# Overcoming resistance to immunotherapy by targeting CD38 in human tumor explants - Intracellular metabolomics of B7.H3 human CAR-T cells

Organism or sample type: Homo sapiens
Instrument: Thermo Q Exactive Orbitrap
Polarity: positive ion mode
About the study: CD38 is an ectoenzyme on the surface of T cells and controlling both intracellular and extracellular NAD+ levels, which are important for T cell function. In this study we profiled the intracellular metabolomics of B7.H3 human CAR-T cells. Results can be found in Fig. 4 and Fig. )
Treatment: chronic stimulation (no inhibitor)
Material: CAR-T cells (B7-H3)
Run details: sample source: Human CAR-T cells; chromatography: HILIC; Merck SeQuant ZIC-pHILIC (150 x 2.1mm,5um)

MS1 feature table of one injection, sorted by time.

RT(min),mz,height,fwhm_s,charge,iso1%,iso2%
9.98,164.056,6.9e5,21,-,-,-
9.98,482.199,5.9e5,12,1,25,-
9.98,357.123,3.9e5,13,-,-,-
9.98,307.114,2.1e5,43,-,-,-
10.00,162.076,4.3e5,10,-,-,-
10.00,183.020,3.3e5,8,-,-,-
10.00,336.141,2.6e5,12,-,-,-
10.02,228.038,8.0e5,14,-,-,-
10.02,130.098,7.2e5,24,-,-,-
10.02,111.092,6.4e5,5,-,-,-
10.02,126.103,6.1e5,3,-,-,-
10.02,92.047,6.1e5,9,-,-,-
10.02,339.130,4.6e5,20,-,-,-
10.02,178.009,4.5e5,9,-,-,-
10.02,307.064,4.2e5,12,-,-,-
10.02,183.124,4.1e5,57,-,-,-
10.02,153.114,3.2e5,8,-,-,-
10.02,306.130,3.1e5,22,-,-,-
10.02,101.071,2.4e5,22,-,-,-
10.02,127.087,2.3e5,108,-,-,-
10.02,74.024,2.3e5,27,-,-,-
10.04,88.039,1.1e6,9,-,-,-
10.04,190.083,9.6e5,14,-,-,-
10.04,116.034,5.3e5,9,-,-,-
10.04,121.045,3.3e5,9,-,-,-
10.04,193.009,2.7e5,8,-,-,-
10.04,334.088,2.4e5,16,-,-,-
10.06,357.141,7.9e5,19,1,18,-
10.06,199.072,4.9e5,27,-,-,-
10.06,277.103,3.7e5,15,-,-,-
10.08,195.003,5.0e5,10,-,-,-
10.08,100.039,2.0e5,51,-,-,-
10.10,173.021,1.5e6,9,-,-,-
10.10,98.984,7.5e5,12,-,-,-
10.10,166.061,4.4e5,5,-,-,-
10.10,140.011,3.6e5,12,-,-,-
10.10,355.146,2.6e5,9,-,-,-
10.10,214.083,2.6e5,26,-,-,-
10.12,231.117,1.5e6,20,-,-,-
10.12,216.985,3.7e5,10,-,-,-
10.12,182.093,2.9e5,53,-,-,-
10.12,231.111,2.0e5,20,-,-,-
10.14,262.104,1.0e6,15,1,12,-
10.14,301.053,4.2e5,16,-,-,-
10.14,287.159,2.8e5,10,-,-,-
10.14,261.072,2.8e5,12,-,-,-
10.14,171.124,2.3e5,32,-,-,-
10.16,293.098,7.2e5,14,-,-,-
10.16,169.097,6.1e5,19,-,-,-
10.16,450.020,4.4e5,16,-,-,-
10.16,176.082,2.6e5,15,-,-,-
10.16,198.124,2.6e5,29,-,-,-
10.18,146.165,1.0e6,60,-,-,-
10.18,343.075,3.6e5,14,-,-,-
10.18,310.114,2.2e5,14,-,-,-
10.19,186.124,2.7e5,20,-,-,-
10.19,170.093,2.0e5,44,-,-,-
10.21,167.082,1.0e6,37,-,-,-
10.21,74.097,6.6e5,454,-,-,-
10.21,229.130,2.8e5,23,-,-,-
10.21,397.081,2.3e5,9,-,-,-
10.21,348.071,2.1e5,32,-,-,-
10.21,125.108,2.1e5,482,-,-,-
10.23,210.035,1.4e6,15,-,-,-
10.23,302.099,1.2e6,16,-,-,-
10.23,292.027,6.9e5,16,-,-,-
10.23,236.124,6.7e5,13,-,-,-
10.23,250.051,5.6e5,44,-,-,-
10.23,166.127,4.2e5,13,-,-,-
10.23,314.009,3.9e5,15,-,-,-
10.23,276.119,3.3e5,20,-,-,-
10.23,226.009,2.2e5,15,-,-,-
10.23,212.085,2.1e5,38,-,-,-
10.25,361.103,8.6e5,8,-,-,-
10.25,339.121,6.4e5,9,-,-,-
10.25,192.068,6.0e5,16,-,-,-
10.25,166.013,5.2e5,12,-,-,-
10.25,166.085,4.1e5,16,-,-,-
10.25,291.030,2.4e5,12,-,-,-
10.25,382.088,2.4e5,9,-,-,-
10.25,166.056,2.1e5,23,-,-,-
10.27,383.085,9.9e5,10,-,-,-
10.27,244.049,7.8e5,21,-,-,-
10.27,212.044,5.0e5,9,-,-,-
10.27,370.004,3.4e5,15,-,-,-
10.29,167.068,1.1e6,22,-,-,-
10.29,114.066,9.9e5,10,-,-,-
10.29,269.049,5.7e5,20,-,-,-
10.29,132.077,5.1e5,13,-,-,-
10.29,348.022,4.1e5,17,-,-,-
10.29,205.082,3.3e5,10,-,-,-
10.29,377.159,2.9e5,9,-,-,-
10.29,630.071,2.4e5,14,-,-,-
10.31,608.090,6.4e5,14,1,30,-
10.31,153.066,4.4e5,32,-,-,-
10.31,245.113,3.9e5,14,-,-,-
10.31,204.087,3.6e5,19,-,-,-
10.31,424.044,2.1e5,13,-,-,-
10.33,166.065,1.9e6,16,-,-,-
10.33,166.077,1.4e6,17,-,-,-
10.33,190.119,4.7e5,17,-,-,-
10.33,72.044,2.9e5,21,-,-,-
10.33,198.040,2.6e5,15,-,-,-
10.33,112.040,2.1e5,42,-,-,-
10.33,112.051,2.0e5,58,-,-,-
10.33,252.048,2.0e5,13,-,-,-
10.37,160.108,1.2e6,42,-,-,-
10.37,166.015,4.9e5,12,-,-,-
10.37,138.055,2.7e5,28,-,-,-
10.37,166.087,2.4e5,20,-,-,-
10.39,144.982,1.5e6,230,-,-,-
10.39,245.077,3.3e5,32,-,-,-
10.43,212.056,4.2e5,13,-,-,-
10.43,259.056,2.4e5,12,-,-,-
10.45,320.109,7.6e5,17,-,-,-
10.45,289.067,3.8e5,9,-,-,-
10.45,469.019,2.5e5,17,-,-,-
10.46,244.093,1.7e6,15,1,9,-
10.46,351.044,1.1e6,10,-,-,-
10.46,329.062,9.1e5,12,1,14,-
10.46,191.067,8.3e5,15,-,-,-
10.46,257.077,5.3e5,14,-,-,-
10.46,386.120,4.8e5,12,-,-,-
10.46,451.008,3.7e5,23,-,-,-
10.46,187.144,3.4e5,496,-,-,-
10.46,156.987,3.2e5,33,-,-,-
10.46,177.051,2.3e5,10,-,-,-
10.46,235.057,2.2e5,22,-,-,-
10.46,276.072,2.2e5,21,-,-,-
10.46,320.062,2.1e5,25,-,-,-
10.46,182.045,2.0e5,20,-,-,-
10.48,258.061,6.2e5,14,-,-,-
10.48,173.056,3.7e5,15,-,-,-
10.48,218.066,2.4e5,19,-,-,-
10.48,155.045,2.4e5,17,-,-,-
10.48,213.048,2.0e5,13,-,-,-
10.50,174.998,6.4e5,26,-,-,-
10.52,210.061,1.8e6,13,1,6,-
10.52,192.051,1.3e6,14,1,9,-
10.52,285.072,1.0e6,9,1,13,-
10.52,255.009,9.4e5,24,-,-,-
10.52,292.114,4.8e5,17,-,-,-
10.52,174.040,4.1e5,15,-,-,-
10.52,212.104,3.9e5,27,-,-,-
10.52,236.998,3.9e5,27,-,-,-
10.52,242.066,2.8e5,17,-,-,-
10.52,332.045,2.5e5,16,-,-,-
10.52,271.104,2.4e5,13,-,-,-
10.52,144.987,2.3e5,27,-,-,-
10.52,272.088,2.3e5,23,-,-,-
10.52,360.103,2.2e5,34,-,-,-
10.52,358.983,2.0e5,22,-,-,-
10.54,189.124,2.7e5,98,-,-,-
10.54,264.072,2.5e5,14,-,-,-
10.54,255.109,2.1e5,17,-,-,-
10.56,172.108,1.7e6,24,1,9,-
10.56,228.098,1.6e6,29,1,11,-
10.56,338.120,1.4e6,16,-,-,-
10.56,236.077,4.4e5,21,-,-,-
10.56,263.013,2.8e5,10,-,-,-
10.56,235.093,2.7e5,13,-,-,-
10.56,248.077,2.2e5,23,-,-,-
10.58,271.028,1.7e6,10,-,-,-
10.58,251.041,1.5e6,10,-,-,-
10.58,233.027,7.0e5,12,-,-,-
10.58,291.083,6.6e5,12,-,-,-
10.58,278.087,4.9e5,17,-,-,-
10.58,296.098,3.9e5,26,-,-,-
10.58,164.056,3.2e5,12,-,-,-
10.58,287.002,3.2e5,10,-,-,-
10.58,282.072,3.0e5,15,-,-,-
10.58,226.181,2.8e5,423,-,-,-
10.58,231.011,2.7e5,7,-,-,-
10.60,248.042,1.0e6,9,-,-,-
10.60,337.088,6.0e5,58,-,-,-
10.60,216.098,4.1e5,26,-,-,-
10.60,309.095,3.0e5,23,-,-,-
10.60,250.045,2.9e5,9,-,-,-
10.60,268.103,2.1e5,26,-,-,-
10.62,244.045,2.4e5,10,-,-,-
10.62,393.114,2.2e5,10,-,-,-
10.64,142.027,5.3e5,13,-,-,-
10.66,127.050,9.3e5,19,-,-,-
10.66,171.040,4.2e5,12,-,-,-
10.68,201.051,3.7e5,12,-,-,-
10.74,198.088,3.8e5,13,-,-,-
10.74,294.130,2.5e5,21,-,-,-
10.74,284.136,2.4e5,13,-,-,-
10.74,220.093,2.0e5,22,-,-,-
10.76,301.053,2.9e5,29,-,-,-
10.77,260.197,1.6e6,14,1,11,-
10.77,247.140,6.7e5,12,-,-,-
10.77,146.045,4.5e5,12,-,-,-
10.77,161.056,3.0e5,14,-,-,-
10.77,230.134,2.8e5,11,-,-,-
10.77,218.004,2.5e5,9,-,-,-
10.79,145.061,4.7e5,12,-,-,-
10.79,150.998,2.4e5,12,-,-,-
10.79,186.160,2.0e5,76,-,-,-
10.81,124.087,1.8e6,177,-,-,-
10.81,339.104,1.2e6,34,1,12,-
10.81,361.086,2.2e5,22,-,-,-
10.81,335.074,2.2e5,11,-,-,-
10.83,273.072,3.7e5,40,-,-,-
10.83,230.027,2.5e5,13,-,-,-
10.87,364.099,6.4e5,18,-,-,-
10.89,203.053,8.0e5,11,-,-,-
10.89,236.124,7.9e5,15,-,-,-
10.89,261.121,4.9e5,37,-,-,-
10.91,212.104,2.9e5,33,-,-,-
10.91,319.077,2.4e5,13,-,-,-
10.91,244.079,2.2e5,12,-,-,-
10.93,289.067,2.4e5,11,-,-,-
10.95,369.055,1.3e6,14,1,14,-
10.97,529.971,1.7e6,13,1,27,18
10.97,571.000,1.1e6,13,1,22,14
10.97,617.949,8.8e5,29,-,-,-
10.97,618.200,5.9e5,32,-,-,-
10.97,551.953,3.5e5,13,1,26,-
10.97,529.990,3.3e5,12,-,-,-
10.97,710.037,3.1e5,9,-,-,-
10.97,560.926,2.6e5,13,-,-,-
10.97,706.657,2.4e5,16,-,-,-
10.99,128.954,4.7e5,26,-,-,-
10.99,706.514,3.5e5,27,-,-,-
10.99,706.371,3.5e5,29,-,-,-
11.01,712.009,2.4e5,20,-,-,-
11.01,201.135,2.1e5,23,-,-,-
11.03,618.325,4.6e5,26,-,-,-
11.05,202.119,5.0e5,29,-,-,-
11.05,705.941,4.6e5,9,-,-,-
11.05,376.136,2.2e5,30,-,-,-
11.05,766.933,2.1e5,14,-,-,-
11.05,143.082,2.0e5,70,-,-,-
11.05,766.623,2.0e5,19,-,-,-
11.07,318.094,4.7e5,16,-,-,-
11.07,295.114,2.9e5,16,-,-,-
11.07,618.451,2.4e5,19,-,-,-
11.07,705.798,2.1e5,22,-,-,-
11.11,261.072,1.3e6,12,1,11,6
11.11,288.083,4.9e5,14,-,-,-
11.13,618.075,9.1e5,27,-,-,-
11.13,348.071,8.1e5,37,-,-,-
11.13,706.227,6.2e5,27,-,-,-
11.13,229.046,4.0e5,10,-,-,-
11.13,112.087,3.2e5,35,-,-,-
11.13,264.072,2.0e5,14,-,-,-
11.15,231.062,1.3e6,9,-,-,-
11.15,88.076,1.1e6,297,-,-,-
11.15,617.824,6.5e5,16,-,-,-
11.15,314.109,5.6e5,13,-,-,-
11.15,706.084,5.4e5,28,-,-,-
11.15,164.129,4.2e5,23,-,-,-
11.15,268.967,3.5e5,21,-,-,-
11.15,228.051,3.1e5,12,-,-,-
11.15,617.698,2.8e5,18,-,-,-
11.15,363.056,2.5e5,13,-,-,-
11.15,422.037,2.3e5,12,-,-,-
11.15,434.945,2.1e5,35,-,-,-
11.17,274.056,1.5e6,10,1,14,-
11.17,405.010,5.2e5,12,-,-,-
11.17,294.082,2.6e5,13,-,-,-
11.17,282.082,2.4e5,13,-,-,-
11.17,212.085,2.1e5,82,-,-,-
11.18,206.114,1.4e6,33,1,8,-
11.18,231.011,1.0e6,14,-,-,-
11.18,482.998,7.5e5,20,1,15,-
11.18,469.002,3.2e5,13,-,-,-
11.18,584.090,3.1e5,10,-,-,-
11.18,278.087,2.4e5,16,-,-,-
11.18,385.038,2.1e5,14,-,-,-
11.18,226.056,2.1e5,10,-,-,-
11.18,490.984,2.1e5,16,-,-,-
11.18,218.066,2.1e5,27,-,-,-
11.18,246.985,2.0e5,19,-,-,-
11.20,210.061,1.4e6,9,1,7,-
11.20,291.083,6.8e5,12,-,-,-
11.20,321.093,4.2e5,19,-,-,-
11.20,212.087,2.4e5,61,-,-,-
11.20,711.937,2.2e5,14,-,-,-
11.20,330.030,2.0e5,27,-,-,-
11.24,366.097,3.6e5,9,1,25,-
11.24,481.125,3.5e5,13,-,-,-
11.24,196.983,2.2e5,39,-,-,-
11.24,248.077,2.0e5,16,-,-,-
11.26,181.009,1.4e6,40,-,-,-
11.26,369.101,5.7e5,10,-,-,-
11.26,362.070,5.0e5,14,-,-,-
11.26,317.062,5.0e5,10,-,-,-
11.26,387.065,3.3e5,22,-,-,-
11.26,766.778,2.6e5,43,-,-,-
11.26,175.145,2.4e5,15,-,-,-
11.28,291.130,4.5e5,9,-,-,-
11.30,292.114,5.3e5,21,-,-,-
11.32,122.081,2.0e5,253,-,-,-
11.34,335.073,4.4e5,13,-,-,-
11.36,233.125,2.2e5,13,-,-,-
11.40,203.151,1.0e6,16,1,9,-
11.40,258.061,9.5e5,11,1,12,-
11.42,176.103,5.9e5,70,-,-,-
11.42,276.119,4.0e5,15,-,-,-
11.42,356.967,3.4e5,41,-,-,-
11.42,280.043,2.7e5,8,-,-,-
11.42,157.170,2.1e5,61,-,-,-
11.44,434.107,8.2e5,12,-,-,-
11.44,247.056,6.6e5,11,-,-,-
11.44,431.103,2.5e5,12,-,-,-
11.46,274.975,3.4e5,34,-,-,-
11.48,242.642,6.1e5,15,2,29,-
11.54,621.445,1.2e6,42,-,-,-
11.54,621.320,1.1e6,43,-,-,-
11.54,277.103,1.0e6,11,1,16,-
11.54,621.194,8.7e5,28,2,76,-
11.54,828.425,8.5e5,41,-,-,-
11.54,273.072,4.5e5,11,-,-,-
11.54,621.069,4.1e5,28,-,-,-
11.54,408.107,2.7e5,14,-,-,-
11.55,710.222,1.6e6,43,-,-,-
11.55,411.112,5.1e5,14,1,14,-
11.57,229.046,6.2e5,19,1,11,-
11.57,827.757,3.3e5,34,-,-,-
11.59,709.793,1.7e6,45,-,-,-
11.59,251.028,4.0e5,19,-,-,-
11.59,280.114,2.1e5,22,-,-,-
11.59,313.065,2.0e5,11,-,-,-
11.61,827.924,7.9e5,43,1,18,-
11.63,828.592,5.5e5,28,-,-,-
11.63,374.172,2.1e5,11,-,-,-
11.65,828.091,1.2e6,36,1,7,-
11.65,621.570,7.9e5,40,-,-,-
11.65,710.509,5.8e5,41,-,-,-
11.65,346.088,2.4e5,16,-,-,-
11.67,710.365,1.2e6,41,-,-,-
11.67,828.258,1.1e6,41,-,-,-
11.69,710.652,3.1e5,27,-,-,-
11.73,621.821,3.4e5,21,-,-,-
11.75,712.364,2.6e5,13,-,-,-
11.77,293.102,1.8e6,15,1,8,-
11.77,709.650,7.3e5,41,-,-,-
11.77,128.954,5.3e5,29,-,-,-
11.77,311.113,3.8e5,16,-,-,-
11.77,828.759,3.0e5,31,-,-,-
11.79,712.507,2.3e5,38,-,-,-
11.81,386.081,3.9e5,12,-,-,-
11.81,206.078,2.0e5,20,-,-,-
11.83,364.099,1.4e6,14,1,13,-
11.83,309.166,3.1e5,19,-,-,-
11.89,369.055,1.1e6,11,1,14,-
11.89,267.119,3.6e5,20,-,-,-
11.89,174.998,2.2e5,11,-,-,-
11.89,186.040,2.1e5,12,-,-,-
11.91,712.221,3.2e5,44,-,-,-
11.91,329.060,2.5e5,13,-,-,-
11.93,641.150,3.5e5,13,1,21,-
11.93,257.077,3.3e5,9,-,-,-
11.93,712.078,3.1e5,8,-,-,-
11.97,123.041,1.6e6,14,1,5,15
11.97,310.087,1.5e6,12,2,22,-
11.97,616.164,4.4e5,12,1,20,41
11.97,613.160,4.4e5,13,1,23,-
11.97,172.024,4.2e5,12,-,-,-
11.97,195.077,3.0e5,16,-,-,-
11.97,289.067,2.8e5,9,-,-,-
11.97,308.585,2.3e5,12,1,28,-
11.97,277.180,2.1e5,461,-,-,-
11.97,220.093,2.1e5,12,-,-,-
11.99,164.067,7.2e5,16,1,9,15
11.99,195.025,6.7e5,12,1,12,17
11.99,484.977,4.3e5,14,-,-,-
11.99,276.196,3.0e5,448,1,26,-
11.99,247.056,2.9e5,18,-,-,-
11.99,265.067,2.4e5,11,-,-,-
11.99,217.046,2.2e5,9,-,-,-
11.99,256.951,2.1e5,14,-,-,-
11.99,338.342,2.0e5,185,-,-,-
12.00,207.098,3.1e5,19,-,-,-
12.00,153.994,3.1e5,13,-,-,-
12.00,502.004,3.1e5,14,-,-,-
12.00,141.051,2.3e5,26,-,-,-
12.00,313.176,2.0e5,238,-,-,-
12.02,319.077,5.9e5,11,1,13,-
12.02,265.103,4.8e5,85,-,-,-
12.08,164.103,1.2e6,20,-,-,-
12.08,156.949,5.4e5,19,-,-,-
12.08,134.967,4.1e5,19,-,-,-
12.08,173.092,2.1e5,43,-,-,-
12.10,444.032,2.3e5,18,-,-,-
12.12,263.088,2.1e5,13,-,-,-
12.20,189.160,9.4e5,15,1,10,-
12.20,317.048,4.3e5,14,-,-,-
12.20,142.939,3.7e5,11,-,-,-
12.20,201.040,3.6e5,18,-,-,-
12.20,308.109,2.4e5,14,-,-,-
12.22,164.921,3.9e5,11,-,-,-
12.28,483.993,3.2e5,15,-,-,-
12.30,215.017,3.3e5,13,-,-,-
12.32,235.093,1.6e6,20,1,9,-
12.46,231.117,2.6e5,23,-,-,-
12.50,389.033,4.6e5,13,1,14,-
12.52,384.078,2.3e5,14,-,-,-
